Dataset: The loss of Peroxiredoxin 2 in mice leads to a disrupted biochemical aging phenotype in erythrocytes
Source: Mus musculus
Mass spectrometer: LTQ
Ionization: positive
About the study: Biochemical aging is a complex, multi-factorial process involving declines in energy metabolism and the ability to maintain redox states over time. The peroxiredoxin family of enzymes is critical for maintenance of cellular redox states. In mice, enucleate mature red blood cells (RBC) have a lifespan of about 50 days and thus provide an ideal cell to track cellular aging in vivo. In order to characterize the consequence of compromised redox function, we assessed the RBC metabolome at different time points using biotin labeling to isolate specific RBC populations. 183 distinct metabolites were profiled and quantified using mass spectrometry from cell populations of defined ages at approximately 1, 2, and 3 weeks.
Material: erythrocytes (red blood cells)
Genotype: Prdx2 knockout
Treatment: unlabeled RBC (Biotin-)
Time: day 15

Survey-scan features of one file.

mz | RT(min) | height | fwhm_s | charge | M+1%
722.5 | 4.83 | 5.8e4 | 2 | - | -
596.1 | 4.83 | 5.6e4 | 2 | - | -
901.6 | 4.83 | 2.8e4 | 2 | - | -
742.3 | 4.83 | 8.3e4 | 2 | - | -
537.9 | 4.83 | 8.1e4 | 2 | - | -
738.9 | 4.83 | 7.7e4 | 2 | - | -
528.4 | 4.83 | 5.9e4 | 3 | - | -
925.3 | 4.83 | 5.6e4 | 2 | - | -
513.2 | 4.83 | 4.7e4 | 3 | - | -
921.2 | 4.83 | 3.6e4 | 3 | - | -
928.8 | 4.83 | 2.3e4 | 1 | - | -
922.7 | 4.83 | 1.7e4 | 2 | - | -
379.2 | 4.83 | 1.2e4 | 2 | - | -
637.1 | 4.84 | 9.2e4 | 4 | - | -
544.6 | 4.84 | 7.9e4 | 2 | - | -
948.6 | 4.84 | 7.2e4 | 2 | - | -
228.2 | 4.84 | 6.1e4 | 2 | - | -
926.9 | 4.84 | 5.5e4 | 2 | - | -
546.2 | 4.84 | 4.6e4 | 1 | - | -
751.3 | 4.84 | 4.4e4 | 3 | - | -
524.2 | 4.84 | 2.7e4 | 4 | - | -
282.3 | 4.84 | 2.3e4 | 3 | - | -
908.4 | 4.84 | 1.1e4 | 4 | - | -
565.6 | 4.85 | 8.6e4 | 1 | 1 | 37
550.8 | 4.85 | 8.3e4 | 2 | - | -
768.9 | 4.85 | 7.2e4 | 2 | - | -
547.1 | 4.85 | 4.6e4 | 2 | - | -
552.1 | 4.85 | 2.9e4 | 3 | - | -
785.3 | 4.85 | 2.7e4 | 2 | - | -
519.5 | 4.85 | 1.6e4 | 3 | - | -
427.1 | 4.85 | 1.2e4 | 3 | - | -
812.5 | 4.85 | 9.0e4 | 3 | 1 | 67
574.3 | 4.85 | 9.0e4 | 1 | - | -
791.6 | 4.85 | 7.2e4 | 1 | - | -
641.1 | 4.85 | 7.0e4 | 4 | - | -
786.2 | 4.85 | 6.9e4 | 2 | - | -
793.1 | 4.85 | 5.2e4 | 2 | - | -
526.1 | 4.85 | 4.1e4 | 2 | - | -
795.2 | 4.85 | 3.7e4 | 2 | - | -
821.3 | 4.85 | 3.2e4 | 2 | - | -
533.3 | 4.85 | 2.2e4 | 2 | - | -
957.1 | 4.85 | 1.8e4 | 2 | - | -
506.4 | 4.85 | 1.6e4 | 2 | - | -
832.1 | 4.86 | 6.9e4 | 2 | - | -
662.9 | 4.86 | 6.2e4 | 4 | - | -
578.4 | 4.86 | 5.4e4 | 2 | - | -
680.4 | 4.86 | 4.7e4 | 2 | - | -
576.6 | 4.86 | 4.5e4 | 3 | - | -
804.5 | 4.86 | 4.2e4 | 3 | - | -
809.4 | 4.86 | 3.2e4 | 2 | - | -
837.5 | 4.86 | 1.6e4 | 4 | - | -
700.9 | 4.87 | 7.9e4 | 3 | - | -
595.6 | 4.87 | 6.5e4 | 1 | - | -
605.2 | 4.87 | 6.4e4 | 2 | - | -
834.4 | 4.87 | 6.2e4 | 3 | - | -
810.5 | 4.87 | 6.2e4 | 3 | - | -
720.3 | 4.87 | 5.7e4 | 2 | 1 | 36
833.5 | 4.87 | 5.4e4 | 2 | - | -
858.6 | 4.87 | 5.1e4 | 2 | - | -
177.0 | 4.87 | 5.1e4 | 83 | - | -
850.2 | 4.87 | 2.9e4 | 2 | 1 | 70
459.3 | 4.87 | 2.7e4 | 2 | - | -
854.7 | 4.87 | 1.9e4 | 2 | - | -
328.4 | 4.87 | 1.4e4 | 3 | - | -
156.2 | 4.87 | 1.3e4 | 10 | - | -
718.3 | 4.87 | 7.9e4 | 3 | - | -
603.4 | 4.87 | 5.8e4 | 2 | 1 | 39
205.2 | 4.87 | 3.8e4 | 5 | - | -
706.7 | 4.87 | 3.3e4 | 3 | - | -
702.5 | 4.87 | 3.3e4 | 2 | - | -
534.2 | 4.87 | 1.9e4 | 2 | - | -
128.2 | 4.87 | 1.7e4 | 10 | - | -
885.6 | 4.87 | 1.5e4 | 3 | - | -
643.5 | 4.88 | 8.3e4 | 2 | - | -
561.4 | 4.88 | 2.9e4 | 3 | - | -
571.4 | 4.88 | 2.5e4 | 2 | - | -
878.0 | 4.88 | 1.7e4 | 2 | - | -
140.2 | 4.88 | 1.6e4 | 6 | - | -
595.1 | 4.89 | 2.3e4 | 2 | - | -
651.5 | 4.89 | 1.8e4 | 3 | - | -
770.7 | 4.89 | 1.7e4 | 3 | - | -
752.1 | 4.89 | 1.2e4 | 4 | - | -
592.5 | 4.89 | 3.4e4 | 1 | - | -
672.6 | 4.89 | 1.5e4 | 1 | - | -
746.0 | 4.89 | 1.2e4 | 2 | - | -
423.3 | 4.90 | 3.5e4 | 2 | - | -
425.4 | 4.90 | 2.8e4 | 2 | - | -
259.3 | 4.90 | 1.8e4 | 6 | - | -
460.2 | 4.90 | 1.3e4 | 3 | - | -
422.2 | 4.90 | 1.2e4 | 4 | - | -
343.3 | 4.91 | 4.0e4 | 5 | - | -
446.3 | 4.91 | 1.9e4 | 2 | - | -
415.3 | 4.91 | 1.8e4 | 5 | - | -
404.1 | 4.91 | 6.2e4 | 2 | 1 | 42
129.1 | 4.92 | 5.9e4 | 94 | - | -
226.2 | 4.92 | 4.7e4 | 4 | - | -
250.0 | 4.92 | 4.5e4 | 2 | - | -
409.2 | 4.92 | 3.0e4 | 11 | - | -
574.2 | 4.92 | 2.9e4 | 3 | - | -
664.4 | 4.92 | 1.5e4 | 1 | - | -
